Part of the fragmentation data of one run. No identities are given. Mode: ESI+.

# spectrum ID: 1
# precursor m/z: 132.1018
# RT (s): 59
1) 86.0954:0.419
2) 97.0259:0.471
3) 100.0147:0.515
4) 105.0688:0.294
5) 111.1018:0.103
6) 113.0697:0.338
7) 116.0670:0.331
8) 121.0202:0.596
9) 122.0229:0.331
10) 128.9852:0.427
11) 130.0793:0.471
12) 132.0997:1.000

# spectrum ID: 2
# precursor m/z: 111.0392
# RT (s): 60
1) 79.0173:0.632
2) 79.9938:0.419
3) 83.0448:0.310
4) 87.0038:0.671
5) 87.9076:0.168
6) 88.0245:0.516
7) 88.0382:0.310
8) 91.0249:0.426
9) 97.0284:1.000
10) 98.0106:0.374
11) 99.0119:0.323
12) 100.0306:0.394
13) 100.1123:0.103
14) 100.8744:0.161
15) 101.0904:0.103
16) 109.0195:0.413
17) 109.0388:0.394

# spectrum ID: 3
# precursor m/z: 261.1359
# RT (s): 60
1) 84.0417:0.596
2) 86.0939:0.561
3) 124.0849:0.573
4) 130.0544:0.528
5) 132.0968:1.000
6) 143.1083:0.618
7) 151.1121:0.438
8) 172.9525:0.550
9) 181.1293:0.764
10) 183.1006:0.618
11) 189.1252:0.899
12) 191.0542:0.640
13) 203.1059:0.472
14) 215.0239:0.517
15) 217.0423:0.449
16) 220.0816:0.652
17) 238.0547:0.652
18) 241.7476:0.539
19) 242.0696:0.517
20) 243.1387:0.505
21) 251.0663:0.449
22) 257.9241:0.696

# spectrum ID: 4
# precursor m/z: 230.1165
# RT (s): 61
1) 118.0838:0.357
2) 118.0999:0.077
3) 132.1028:0.301
4) 135.9435:0.161
5) 139.1036:0.252
6) 164.9032:0.287
7) 166.0887:0.266
8) 167.0365:0.203
9) 169.0902:0.343
10) 183.0279:0.287
11) 183.1099:1.000
12) 187.9365:0.455
13) 188.9747:0.532
14) 193.0538:0.280
15) 195.0722:0.385
16) 198.1446:0.378
17) 206.0293:0.329
18) 211.0906:0.322
19) 211.1108:0.364
20) 211.9937:0.392
21) 213.1195:0.301
22) 230.1128:0.210

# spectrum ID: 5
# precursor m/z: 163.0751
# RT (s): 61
1) 84.9565:0.519
2) 97.9988:0.407
3) 99.9709:0.556
4) 100.9726:0.593
5) 117.0532:0.621
6) 122.0691:0.574
7) 125.9851:0.500
8) 127.9769:0.407
9) 128.9627:0.407
10) 138.8244:0.528
11) 140.0347:0.407
12) 143.9938:1.000
13) 145.9508:0.963
14) 145.9964:0.491

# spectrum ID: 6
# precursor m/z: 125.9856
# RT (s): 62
1) 81.0672:0.125
2) 83.0213:0.193
3) 84.9579:0.328
4) 87.9766:0.199
5) 97.9934:0.135
6) 102.9701:0.193
7) 110.9739:0.151
8) 115.0280:1.000
9) 115.0444:0.135
10) 117.0360:0.232
11) 117.0705:0.170
12) 118.0026:0.203
13) 118.0415:0.225

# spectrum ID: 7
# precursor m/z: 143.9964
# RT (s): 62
1) 84.9588:1.000
2) 92.0111:0.741
3) 99.0755:0.600
4) 104.0087:0.670
5) 115.9662:0.800
6) 122.0141:0.588
7) 122.0999:0.129
8) 125.9835:0.706
9) 126.0882:0.670
10) 127.0712:0.188
11) 143.9936:0.718

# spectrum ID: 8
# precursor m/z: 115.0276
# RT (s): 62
1) 93.0027:0.983
2) 98.0008:0.860
3) 111.9952:1.000

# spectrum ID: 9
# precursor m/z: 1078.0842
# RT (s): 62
1) 157.0821:1.000
2) 158.0865:0.156
3) 185.0394:0.123
4) 187.0318:0.181
5) 251.1011:0.181
6) 407.0681:0.086
7) 431.9388:0.169
8) 505.8413:0.132
9) 510.9480:0.280
10) 559.9488:0.095
11) 598.8666:0.185
12) 741.9039:0.136
13) 749.8558:0.165
14) 752.9545:0.214
15) 782.3544:0.189
16) 797.2768:0.169
17) 874.5034:0.177
18) 884.2058:0.218
19) 927.1829:0.107
20) 943.9930:0.161
21) 960.0541:0.091
22) 994.0186:0.144

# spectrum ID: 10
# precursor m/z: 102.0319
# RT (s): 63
1) 79.0175:0.400
2) 82.0179:0.029
3) 84.9602:0.089
4) 88.0225:1.000
5) 91.0262:0.229
6) 97.0261:0.267
7) 102.0351:0.091

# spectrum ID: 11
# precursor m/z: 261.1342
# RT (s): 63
1) 105.0347:0.663
2) 114.0390:0.714
3) 130.0544:0.734
4) 132.1012:0.571
5) 154.9280:0.602
6) 155.1040:0.408
7) 165.0055:0.530
8) 173.9355:0.469
9) 183.0953:1.000
10) 197.1235:0.439
11) 203.0266:0.673
12) 209.0426:0.500
13) 226.0442:0.357
14) 230.1380:0.602
15) 230.2075:0.673
16) 235.1192:0.429
17) 238.1470:0.469
18) 242.0913:0.163
19) 243.0957:0.194
20) 243.8938:0.275
21) 244.1394:0.459
22) 245.0856:0.643

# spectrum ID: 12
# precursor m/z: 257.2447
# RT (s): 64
1) 89.0571:0.440
2) 96.9299:0.405
3) 103.0751:0.422
4) 127.1520:0.586
5) 129.0464:0.561
6) 174.9896:0.491
7) 181.0517:0.354
8) 182.1003:0.345
9) 186.1158:0.241
10) 188.9967:0.448
11) 193.0539:0.405
12) 197.0443:0.379
13) 203.0294:0.414
14) 206.9989:0.664
15) 207.0676:0.379
16) 211.0039:0.284
17) 219.1939:0.552
18) 233.0298:0.535
19) 239.1431:0.388
20) 243.0863:0.276
21) 244.1083:0.345
22) 257.2454:1.000

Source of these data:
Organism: Homo sapiens
Acquired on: maXis
Sample: material: hand skin swab; extract: ethanol-water (1:1); method: maXis Impact, ESI positive; time: 4 months after first collection (Time2)
Project: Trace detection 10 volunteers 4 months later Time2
